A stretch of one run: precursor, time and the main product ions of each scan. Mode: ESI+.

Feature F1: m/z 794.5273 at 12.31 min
109.0977/39
124.9944/41
146.9862/103
158.9545/63
184.0755/999
185.0717/60
204.0464/34
216.9291/40
226.9549/97
300.8593/34
459.2463/72
478.3306/36
537.5233/41
611.3575/40
611.4593/218
612.4699/45
613.4130/67
613.4691/251
614.4711/79
615.4115/34
615.4855/120
670.2503/41
735.4434/89
735.4907/50
736.4678/41
737.4152/52
737.4669/69
737.5181/57
738.4761/67
739.4171/56
739.4984/123
740.4926/35

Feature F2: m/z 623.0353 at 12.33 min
184.0725/67
204.9739/53
245.9426/41
247.9257/46
269.9461/43
287.9473/75
289.9452/122
291.9402/84
309.9527/61
311.9472/87
331.9527/118
333.9518/46
349.9796/43
351.9589/150
352.9513/64
353.9666/47
371.9600/77
391.9680/46
393.9122/57
393.9597/244
413.9607/114
413.9775/117
415.9751/190
455.9860/329
457.9927/54
475.9962/285
476.9637/41
477.9143/51
477.9873/407
478.9670/72
479.0016/45
540.0021/878
541.0061/65
558.0178/277
602.0306/51
623.0332/999

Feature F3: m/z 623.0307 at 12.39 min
125.9900/36
168.0034/46
204.9755/56
269.9457/40
274.9153/37
274.9393/36
287.9489/92
289.9478/79
290.0093/38
290.9223/66
292.9381/35
329.9597/62
331.9510/141
333.9537/40
351.9593/106
353.9464/58
391.9763/42
393.9727/334
395.9618/39
411.9684/47
413.9726/119
415.9716/116
416.9679/41
455.9862/221
457.9906/69
475.9914/186
476.9891/39
477.9894/353
478.9550/38
478.9880/46
494.0034/43
540.0082/999
540.9955/136
558.0153/312
559.0229/37
623.0297/969

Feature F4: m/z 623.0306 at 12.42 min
125.9957/48
168.0026/34
245.9350/39
248.9843/35
265.9530/36
269.9388/62
287.9479/70
289.9433/90
290.9238/62
291.9409/56
292.9275/40
311.9477/45
329.9477/40
331.9538/121
351.9592/90
352.9489/40
353.9564/49
354.9447/47
393.9730/245
411.9744/35
413.9792/257
415.9715/147
455.9903/224
457.9832/104
475.9944/197
477.0000/41
477.9868/479
478.9998/50
539.8790/42
540.0078/999
541.0114/105
558.0166/230
559.0226/45
602.0167/37
623.0335/995

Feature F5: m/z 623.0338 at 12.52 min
204.9724/35
245.9353/35
267.9456/36
269.9372/36
274.9343/42
287.9454/44
289.9421/61
290.9308/48
291.9391/63
292.9245/41
311.9470/43
329.9572/79
331.9526/131
333.9507/58
349.9677/32
351.9568/112
352.9482/37
353.9574/48
373.9630/34
391.9792/35
393.9716/261
395.9666/52
411.9836/38
413.9780/147
415.9757/136
416.9533/40
455.9883/239
457.9838/87
475.9935/258
476.9904/43
477.9873/373
478.9836/53
540.0061/999
541.0077/138
558.0177/337
623.0320/894

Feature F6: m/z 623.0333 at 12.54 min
125.9957/43
204.9757/31
247.9308/30
248.9831/33
269.9438/47
287.9476/48
289.9435/92
290.9279/58
291.9420/61
292.9178/32
311.9517/42
329.9557/42
331.9525/126
333.9500/47
349.9591/31
351.9591/92
352.9452/33
353.9580/47
373.9654/49
393.9713/277
395.9648/56
411.9812/51
413.9772/187
415.9723/153
416.9597/38
455.9892/226
457.9897/81
475.9903/276
477.9879/406
478.9655/41
478.9930/52
540.0065/999
541.0118/118
558.0172/398
623.0322/927

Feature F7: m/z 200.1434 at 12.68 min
104.0318/73
106.9981/162
131.0854/73
140.9633/76
143.0802/244
146.9665/155
148.9804/73
149.9937/145
150.9844/134
151.9822/106
153.9613/141
157.1007/76
167.0225/71
168.0679/78
170.0698/158
170.0985/999
171.1088/508
172.1144/110
174.9782/135
175.0724/82
177.9423/82
183.0045/70
185.1286/95
194.9954/79

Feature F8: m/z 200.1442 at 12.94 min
120.9571/28
132.9713/41
140.9453/42
143.0769/80
146.9622/114
150.9840/36
156.9607/29
157.0865/139
158.0263/27
158.0529/61
158.1001/37
163.0436/28
164.9460/46
170.0421/40
170.1000/829
171.1047/317
172.1096/64
175.0620/73
184.1033/42
194.9903/46
200.1450/999

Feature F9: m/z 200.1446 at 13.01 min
118.0698/26
125.0055/46
125.9696/48
143.0805/41
146.9715/59
150.9842/31
153.9577/28
157.0898/159
167.9847/33
168.0817/28
170.0986/730
170.9513/28
171.0520/37
171.1077/478
172.1057/90
175.0636/93
176.9773/31
184.1119/64
193.0219/28
200.1458/999

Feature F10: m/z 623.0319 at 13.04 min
245.9424/43
247.9348/41
248.9774/39
269.9381/43
274.9342/30
287.9470/63
289.9415/65
290.9323/46
291.9389/61
292.9231/36
309.9549/34
329.9589/54
331.9540/117
333.9468/35
351.9601/103
352.9442/38
353.9541/49
373.9631/51
393.9713/253
395.9681/50
411.9832/43
413.9763/138
414.9653/31
415.9763/127
455.9872/205
457.9825/67
475.9931/200
477.9875/394
478.9817/40
494.0062/32
540.0074/999
541.0089/127
558.0168/340
559.0155/36
602.0289/42
623.0318/804

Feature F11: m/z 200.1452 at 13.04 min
104.0527/34
116.9911/26
125.9532/25
141.0611/25
143.0759/81
150.9863/54
153.9621/40
157.0913/104
158.0678/120
160.9745/38
170.0989/861
171.0661/52
171.1058/573
172.1059/36
174.9816/30
175.0628/73
185.1174/30
200.1451/999

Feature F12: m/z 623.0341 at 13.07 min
125.9961/45
245.9393/34
269.9361/60
287.9504/55
289.9427/81
290.9236/34
291.9404/45
292.9237/35
309.9497/54
311.9478/43
329.9580/48
331.9552/139
333.9473/53
351.9579/91
353.9538/75
371.9669/34
373.9625/48
393.9708/251
395.9681/62
413.9759/163
415.9740/145
455.9875/213
457.9846/71
475.9915/240
477.9895/370
478.9875/55
494.0058/35
540.0065/999
541.0119/113
558.0170/299
559.0178/52
623.0304/915

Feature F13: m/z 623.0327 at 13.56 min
125.9932/54
204.9767/44
245.9373/42
269.9325/40
274.9329/37
287.9489/66
289.9431/68
290.9311/46
291.9393/37
309.9491/37
311.9499/53
329.9566/52
331.9531/127
333.9478/53
351.9573/104
352.9430/47
353.9550/46
371.9663/40
373.9669/45
391.9713/41
393.9686/292
394.9750/41
395.9688/50
413.9747/159
415.9709/153
416.9562/36
455.9882/238
457.9862/73
475.9933/227
477.9900/415
478.9823/58
540.0065/999
541.0083/137
558.0163/352
559.0190/49
623.0316/913

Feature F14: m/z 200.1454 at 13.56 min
118.0476/44
142.9579/33
143.0684/68
144.0731/49
157.0896/178
158.0601/35
159.0403/35
169.0868/37
170.0438/42
170.1000/750
171.1062/659
172.0956/37
174.9755/39
175.0689/87
185.0753/35
190.1014/33
200.1448/999

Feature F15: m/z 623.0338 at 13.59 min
125.9938/36
204.9756/36
245.9370/31
269.9375/35
287.9496/40
289.9438/76
290.9241/35
291.9418/56
329.9576/36
331.9550/135
333.9462/43
351.9614/86
352.9485/34
353.9582/56
373.9627/55
393.9712/271
395.9663/64
411.9798/35
413.9747/186
415.9724/137
455.9883/207
457.9848/55
475.9921/206
476.9921/39
477.9891/370
478.9828/50
540.0046/999
541.0076/129
558.0198/350
559.0157/32
623.0330/935

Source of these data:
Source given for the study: animalia
MS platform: maXis
Preparation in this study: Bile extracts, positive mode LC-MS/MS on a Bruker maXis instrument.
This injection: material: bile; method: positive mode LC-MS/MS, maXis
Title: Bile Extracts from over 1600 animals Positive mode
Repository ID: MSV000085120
